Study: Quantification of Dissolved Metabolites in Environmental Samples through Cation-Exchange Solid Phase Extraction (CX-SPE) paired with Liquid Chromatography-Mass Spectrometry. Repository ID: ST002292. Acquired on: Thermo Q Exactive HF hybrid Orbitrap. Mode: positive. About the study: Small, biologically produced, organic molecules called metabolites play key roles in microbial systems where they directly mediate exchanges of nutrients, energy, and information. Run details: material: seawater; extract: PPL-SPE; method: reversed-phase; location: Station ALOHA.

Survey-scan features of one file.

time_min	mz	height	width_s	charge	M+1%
2.64	328.197	4.5e5	4	1	15
2.64	214.906	7.6e4	7	-	-
2.64	126.092	6.7e4	7	-	-
2.64	333.152	1.2e5	5	-	-
2.64	99.014	7.4e4	14	-	-
2.65	110.522	1.1e5	3	-	-
2.65	213.924	8.3e4	3	-	-
2.66	232.154	1.5e5	5	-	-
2.66	210.113	6.2e4	6	-	-
2.68	187.097	8.6e4	5	-	-
2.70	110.522	8.2e4	3	-	-
2.70	291.134	7.1e4	9	-	-
2.71	519.313	9.9e4	8	-	-
2.71	492.302	2.3e5	5	1	27
2.74	259.165	2.1e5	4	-	-
2.74	497.257	6.4e4	4	-	-
2.74	149.096	6.0e4	11	-	-
2.75	110.522	9.2e4	3	-	-
2.76	265.155	1.2e5	5	-	-
2.76	113.096	9.1e4	4	-	-
2.76	502.286	6.4e4	9	-	-
2.76	99.014	6.1e4	4	-	-
2.77	188.563	2.7e5	13	-	-
2.78	111.969	1.3e5	181	-	-
2.78	99.014	6.5e4	4	-	-
2.79	316.053	1.2e5	105	-	-
2.80	145.076	4.8e5	325	-	-
2.80	409.184	3.3e5	7	-	-
2.80	158.096	2.2e5	7	-	-
2.80	110.522	9.4e4	5	-	-
2.80	222.112	8.9e4	6	-	-
2.80	214.253	7.2e4	8	-	-
2.81	205.091	1.9e5	5	-	-
2.81	179.037	1.4e5	327	-	-
2.81	133.968	7.9e4	125	-	-
2.82	279.134	1.1e5	4	-	-
2.82	213.924	9.1e4	8	-	-
2.82	155.993	6.0e4	4	-	-
2.82	152.064	6.5e4	14	-	-
2.84	448.275	1.3e5	9	-	-
2.84	248.051	7.4e4	134	-	-
2.86	180.102	1.3e5	5	-	-
2.86	110.522	9.9e4	3	-	-
2.86	99.014	8.1e4	6	-	-
2.87	232.120	1.2e5	128	-	-
2.87	214.180	9.4e4	4	-	-
2.88	302.196	6.6e4	4	-	-
2.88	167.107	1.3e5	8	-	-
2.88	193.084	8.3e4	6	-	-
2.88	214.905	7.8e4	8	-	-
2.89	385.207	4.1e5	4	-	-
2.89	171.102	2.2e5	11	-	-
2.89	244.118	8.6e4	4	-	-
2.89	213.278	8.1e4	5	-	-
2.90	407.189	3.7e5	4	1	19
2.90	111.044	1.3e5	4	-	-
2.90	430.265	4.4e5	4	1	23
2.91	386.210	6.7e4	4	-	-
2.91	237.123	6.5e4	4	-	-
2.92	128.107	1.7e5	11	-	-
2.93	153.091	2.8e5	9	-	-
2.93	216.159	1.1e5	8	-	-
2.94	188.563	2.5e5	11	-	-
2.94	293.150	9.4e4	8	-	-
2.94	149.035	8.1e4	277	-	-
2.95	188.128	1.3e5	7	-	-
2.95	107.071	1.1e5	5	-	-
2.95	102.533	6.1e4	6	-	-
2.96	185.115	3.2e5	4	-	-
2.96	208.191	2.9e5	4	-	-
2.96	180.159	1.0e5	5	-	-
2.96	183.988	6.0e4	4	-	-
2.97	378.189	6.8e4	7	-	-
2.97	176.143	6.4e4	20	-	-
2.98	179.082	1.1e5	4	-	-
2.98	229.072	8.8e4	82	-	-
2.98	180.990	7.8e4	37	-	-
2.98	383.145	6.3e4	7	-	-
2.98	447.347	6.2e4	98	-	-
2.98	556.264	6.0e4	3	-	-
2.98	246.170	6.0e4	6	-	-
2.99	143.107	1.1e5	7	-	-
2.99	445.276	3.9e5	5	-	-
3.00	473.307	1.1e5	5	-	-
3.00	110.522	8.4e4	2	-	-
3.01	428.249	4.9e5	5	1	22
3.01	151.091	1.5e5	2	-	-
3.01	446.279	9.5e4	5	-	-
3.01	213.278	7.6e4	5	-	-
3.01	214.905	7.5e4	5	-	-
3.01	197.097	2.2e5	2	-	-
3.01	416.213	1.2e5	5	-	-
3.01	97.065	8.6e4	73	-	-
3.02	450.231	2.3e5	5	1	26
3.02	99.014	6.9e4	6	-	-
3.02	244.154	1.4e5	4	-	-
3.02	273.127	1.3e5	152	-	-
3.02	199.097	1.1e5	5	-	-
3.02	216.123	8.1e4	4	-	-
3.03	372.223	7.8e4	4	-	-
3.03	184.097	6.5e4	5	-	-
3.04	197.097	3.4e5	3	1	14
3.04	218.073	1.1e5	5	-	-
3.04	110.522	1.1e5	3	-	-
3.04	158.549	6.9e4	4	-	-
3.05	151.091	2.9e5	4	-	-
3.05	614.306	2.1e5	4	1	29
3.05	99.014	7.0e4	4	-	-
3.06	178.080	9.2e4	4	-	-
3.06	147.102	7.5e4	5	-	-
3.07	125.060	1.1e5	7	-	-
3.07	110.522	8.6e4	1	-	-
3.08	200.201	2.7e5	8	1	13
3.08	222.112	1.8e5	5	-	-
3.08	207.159	7.1e4	12	-	-
3.10	95.086	3.0e5	5	-	-
3.10	181.084	8.4e4	3	-	-
3.10	229.141	6.4e4	11	-	-
3.10	99.014	6.1e4	3	-	-
3.11	274.122	1.7e5	133	-	-
3.11	252.046	6.4e4	100	-	-
3.13	213.278	7.5e4	6	-	-
3.13	214.906	7.1e4	6	-	-
3.15	562.344	1.3e5	9	-	-
3.17	102.533	6.4e4	6	-	-
3.17	290.189	7.4e4	5	-	-
3.18	242.109	8.7e4	5	-	-
3.19	483.221	9.9e4	4	-	-
3.19	488.307	8.6e4	13	-	-
3.19	147.044	8.1e4	5	-	-
3.19	490.323	4.2e5	5	1	23
3.19	445.265	3.8e5	5	1	21
3.21	110.522	8.6e4	2	-	-
3.22	222.546	6.3e4	9	-	-
3.23	110.522	8.6e4	2	-	-
3.24	187.097	1.1e5	4	-	-
3.24	130.123	1.6e5	5	-	-
3.24	204.123	1.2e5	4	-	-
3.25	232.154	2.2e5	4	1	15
3.25	167.963	8.7e4	137	-	-
3.25	209.079	6.9e4	5	-	-
3.26	99.014	6.5e4	6	-	-
3.27	348.178	4.5e5	4	-	-
3.27	331.152	1.6e5	4	-	-
3.27	350.176	1.5e5	4	-	-
3.27	110.522	1.0e5	2	-	-
3.27	353.134	2.7e5	5	1	13
3.27	376.210	1.8e5	4	-	-
3.28	223.097	6.6e4	48	-	-
3.29	252.144	2.1e5	4	-	-
3.29	257.099	1.4e5	4	-	-
3.29	235.118	6.1e4	4	-	-
3.30	280.176	1.5e5	4	-	-
3.30	139.091	9.9e4	5	-	-
3.30	250.051	7.2e4	191	-	-
3.30	164.143	1.4e5	6	-	-
3.31	476.270	2.4e5	4	1	19
3.35	456.281	2.0e5	5	1	20
3.35	223.133	1.2e5	6	-	-
3.35	136.100	1.0e5	4	-	-
3.37	134.090	6.4e4	4	-	-
3.37	110.522	1.1e5	6	-	-
3.38	275.139	9.4e4	6	-	-
3.38	362.158	7.7e4	4	-	-
3.38	111.044	9.4e4	8	-	-
3.39	519.313	6.5e4	4	-	-
3.41	523.316	6.7e4	9	-	-
3.41	188.563	2.5e5	24	-	-
3.42	504.302	6.1e4	14	-	-
3.43	522.313	3.0e5	10	-	-
3.43	142.123	1.9e5	6	-	-
3.43	102.533	6.5e4	2	-	-
3.43	110.522	1.3e5	1	-	-
3.47	214.253	6.5e4	6	-	-
3.48	213.924	8.6e4	5	-	-
3.48	200.201	1.2e5	6	-	-
3.49	386.275	1.7e5	5	1	18
3.49	102.533	6.7e4	4	-	-
3.50	341.217	1.5e5	5	-	-
3.51	342.212	4.0e5	4	1	15
3.51	110.522	1.3e5	3	-	-
3.51	370.244	1.1e5	5	-	-
3.51	457.276	8.9e4	3	-	-
3.51	325.186	6.9e4	5	-	-
3.51	379.173	6.3e4	6	-	-
3.52	363.199	3.1e5	7	-	-
3.52	347.168	1.9e5	5	-	-
3.52	440.249	7.2e4	4	-	-
3.53	536.328	3.9e5	4	1	25
3.53	163.039	6.6e4	6	-	-
3.54	541.284	7.9e4	4	-	-
3.54	377.178	6.2e4	5	-	-
3.54	372.223	3.9e5	4	1	19
3.54	129.052	1.7e5	203	-	-
3.55	296.243	1.8e5	8	-	-
3.55	110.522	1.3e5	2	-	-
3.55	563.339	1.3e5	7	1	26
3.55	148.052	6.7e4	4	-	-
3.56	91.028	1.2e5	150	-	-
3.56	254.070	8.9e4	3	-	-
3.57	157.086	1.3e5	4	-	-
3.57	175.097	8.5e4	3	-	-
3.57	110.522	1.1e5	3	-	-
3.59	124.076	7.6e4	6	-	-
3.59	99.014	7.6e4	2	-	-
3.59	356.192	6.7e4	4	-	-
3.59	546.313	6.4e4	7	-	-
3.61	179.064	1.1e5	7	-	-
3.63	110.522	1.5e5	3	-	-
3.63	99.532	3.0e5	193	-	-
3.64	227.104	2.6e5	4	2	21
3.65	113.060	3.2e5	4	-	-
3.65	241.105	1.7e5	3	-	-
3.65	264.181	1.6e5	4	-	-
3.65	277.155	7.7e4	5	-	-
3.66	453.210	3.2e5	5	1	21
3.66	188.563	2.9e5	15	-	-
3.66	236.149	1.3e5	3	-	-
3.66	219.122	1.1e5	4	-	-
3.66	422.215	8.7e4	4	-	-
3.66	272.197	2.2e5	3	1	12
3.66	492.302	1.6e5	6	1	21
3.68	116.002	4.1e5	325	-	-
3.68	102.533	9.7e4	4	-	-
3.69	216.096	2.9e5	74	-	-
3.70	110.522	1.7e5	2	-	-
3.71	102.533	9.3e4	1	-	-
3.71	600.290	6.0e4	3	-	-
3.71	429.233	4.5e5	3	1	21
3.71	474.291	4.4e5	3	1	20
3.71	451.215	2.9e5	4	1	24
3.72	658.332	3.1e5	3	1	27
3.72	169.057	8.5e4	4	-	-
3.72	199.097	6.8e4	6	-	-
3.73	111.044	1.5e5	5	-	-
3.73	155.070	2.5e5	4	-	-
3.74	187.097	2.0e5	4	-	-
3.74	232.154	1.7e5	5	-	-
3.74	102.533	8.8e4	6	-	-
3.76	204.123	1.5e5	4	-	-
3.76	494.258	2.6e5	4	1	26
3.76	517.334	1.6e5	3	1	26
3.76	418.088	7.0e4	3	-	-
3.78	110.522	1.5e5	4	-	-
3.79	99.014	6.2e4	4	-	-
3.81	606.370	1.2e5	5	1	29
3.81	460.239	1.2e5	3	1	33
3.82	169.086	2.8e5	5	1	12
3.83	312.202	2.0e5	5	-	-
3.83	422.215	1.8e5	4	-	-
3.83	416.249	1.6e5	4	-	-
3.83	303.689	8.5e4	6	-	-
3.83	102.533	9.9e4	1	-	-
3.83	248.128	6.4e4	4	-	-
3.84	188.563	3.1e5	9	-	-
3.84	246.170	1.2e5	3	-	-
3.84	213.925	6.3e4	7	-	-
3.85	110.522	1.5e5	4	-	-
3.85	163.039	7.0e4	5	-	-
3.86	181.086	7.0e4	8	-	-
3.86	264.123	1.8e5	4	-	-
3.86	92.523	7.6e4	56	-	-
3.87	236.113	1.2e5	4	-	-
3.87	252.144	6.3e4	4	-	-
3.87	527.247	1.1e5	3	-	-
3.87	392.205	1.1e5	3	-	-
3.87	532.333	9.0e4	7	-	-
3.87	159.065	8.3e4	4	-	-
3.88	194.140	7.3e4	4	-	-
3.88	185.117	8.8e4	8	-	-
3.89	188.563	3.2e5	3	-	-
3.89	183.078	6.4e4	4	-	-
3.90	142.123	1.5e5	3	-	-
3.90	170.118	4.4e5	3	1	9
3.90	188.128	2.8e5	3	-	-
3.90	233.186	2.0e5	4	-	-
3.90	210.110	9.5e4	4	-	-
3.90	124.112	7.6e4	3	-	-
3.91	110.522	1.5e5	1	-	-
3.91	146.060	1.2e5	4	-	-
3.91	172.133	8.1e4	9	-	-
3.93	110.522	1.7e5	2	-	-
3.94	520.297	2.9e5	3	1	27
3.94	340.212	6.8e4	4	-	-
3.94	546.312	6.5e4	3	-	-
3.94	563.339	1.1e5	3	-	-
3.94	548.328	7.6e4	7	-	-
3.95	99.014	6.3e4	12	-	-
3.97	566.339	3.3e5	6	1	29
3.97	237.149	6.6e4	6	-	-
3.98	553.284	6.5e4	8	-	-
3.98	188.563	3.2e5	5	-	-
3.98	267.170	6.3e4	3	-	-
3.99	312.144	7.0e4	4	-	-
3.99	252.217	6.9e4	5	-	-
4.00	110.522	1.8e5	6	-	-
4.00	207.159	1.0e5	4	-	-
4.00	321.217	6.3e4	6	-	-
4.01	137.060	1.1e5	5	-	-
4.01	486.291	7.1e4	3	-	-
4.02	503.318	9.9e4	3	-	-
4.03	178.159	1.8e5	10	-	-
4.03	500.307	1.6e5	4	1	22
4.03	294.134	1.4e5	4	-	-
4.03	212.119	1.2e5	5	-	-
4.03	563.328	7.1e4	3	-	-
4.04	607.365	2.0e5	5	1	25
4.04	585.310	1.0e5	4	-	-
4.04	137.096	9.3e4	4	-	-
4.04	228.160	9.2e4	3	-	-
4.04	183.102	3.9e5	4	1	9
4.04	165.091	2.9e5	4	1	12
4.04	375.178	1.4e5	3	-	-
4.04	590.339	7.4e4	6	-	-
4.06	397.160	2.4e5	4	1	21
4.06	420.236	1.4e5	4	-	-
4.06	286.213	9.0e4	3	-	-
4.09	484.276	7.3e4	3	-	-
4.10	110.522	2.0e5	8	-	-
4.10	501.302	1.4e5	3	-	-
4.10	144.138	2.2e5	6	-	-
4.11	702.358	2.5e5	2	1	29
4.11	407.225	1.7e5	4	1	17
4.11	169.122	8.7e4	9	-	-
4.11	291.134	8.0e4	5	-	-
4.11	360.196	7.6e4	2	-	-
4.12	197.117	4.1e5	4	1	11
4.12	430.302	7.2e4	4	-	-
4.12	384.166	6.2e4	57	-	-
4.13	280.212	1.4e5	6	-	-
4.13	235.154	1.2e5	5	-	-
4.13	101.060	1.1e5	6	-	-
4.13	385.243	8.7e4	5	-	-
4.13	242.175	7.8e4	4	-	-
4.13	257.136	1.6e5	6	-	-
4.13	181.122	1.5e5	4	-	-
4.13	536.328	1.4e5	4	1	30
4.13	252.181	6.5e4	5	-	-
4.14	406.184	1.4e5	3	-	-
4.14	222.535	8.4e4	17	-	-
4.14	301.126	2.1e5	4	-	-
4.15	324.202	1.6e5	4	-	-
4.15	115.958	7.2e4	187	-	-
4.15	249.117	4.1e5	3	2	22
4.15	234.149	1.0e5	4	-	-
4.15	279.144	7.4e4	3	-	-
4.15	395.134	6.6e4	111	-	-
4.15	197.067	6.2e4	5	-	-
4.15	246.170	6.1e4	3	-	-
4.16	497.236	3.4e5	5	1	22
4.16	399.223	6.2e4	2	-	-
4.17	416.249	3.5e5	3	1	20
4.17	293.150	1.1e5	3	-	-
4.17	391.194	9.0e4	4	-	-
4.17	369.212	6.8e4	4	-	-
4.17	199.097	6.4e4	6	-	-
4.17	412.160	6.3e4	110	-	-
4.18	414.270	7.0e4	4	-	-
4.19	561.360	1.3e5	3	-	-
4.20	538.284	2.0e5	4	-	-
4.20	110.522	1.7e5	3	-	-
4.20	487.287	6.4e4	2	-	-
4.21	325.702	9.8e4	5	-	-
4.21	397.214	6.5e4	3	-	-
4.22	473.260	3.8e5	3	1	20
4.22	518.318	3.7e5	3	1	23
4.22	188.563	3.4e5	15	-	-
4.22	334.215	1.9e5	4	2	34
4.22	495.242	3.2e5	3	1	26
4.22	110.522	1.9e5	1	-	-
4.22	130.123	1.1e5	4	-	-
4.22	256.107	7.5e4	3	-	-
4.23	252.582	8.0e4	2	-	-
4.24	382.157	6.6e4	3	-	-
4.24	240.572	6.6e4	1	-	-
4.25	252.080	3.9e5	3	-	-
4.25	231.567	2.6e5	3	2	16
4.25	153.055	2.3e5	4	-	-
4.25	382.150	2.3e5	3	-	-
4.25	405.135	1.6e5	3	-	-
4.25	400.218	1.0e5	3	-	-
4.25	467.106	7.2e4	3	-	-
4.25	286.201	6.5e4	4	-	-
4.25	241.143	6.3e4	7	-	-
4.25	466.242	2.2e5	3	1	25
4.27	286.136	3.2e5	3	2	32
4.27	432.200	6.4e4	2	-	-
4.28	188.563	3.5e5	5	-	-
4.29	571.273	9.3e4	4	-	-
4.29	294.134	8.6e4	6	-	-
4.29	354.119	8.8e4	3	-	-
4.30	110.522	2.3e5	5	-	-
4.30	607.365	1.1e5	2	-	-
4.30	504.266	1.1e5	3	-	-
4.30	590.339	7.4e4	3	-	-
4.31	461.279	6.1e4	2	-	-
4.32	121.966	3.0e5	3	-	-
4.32	123.965	1.3e5	4	-	-
4.33	188.563	3.5e5	2	-	-
4.33	460.276	2.3e5	3	-	-
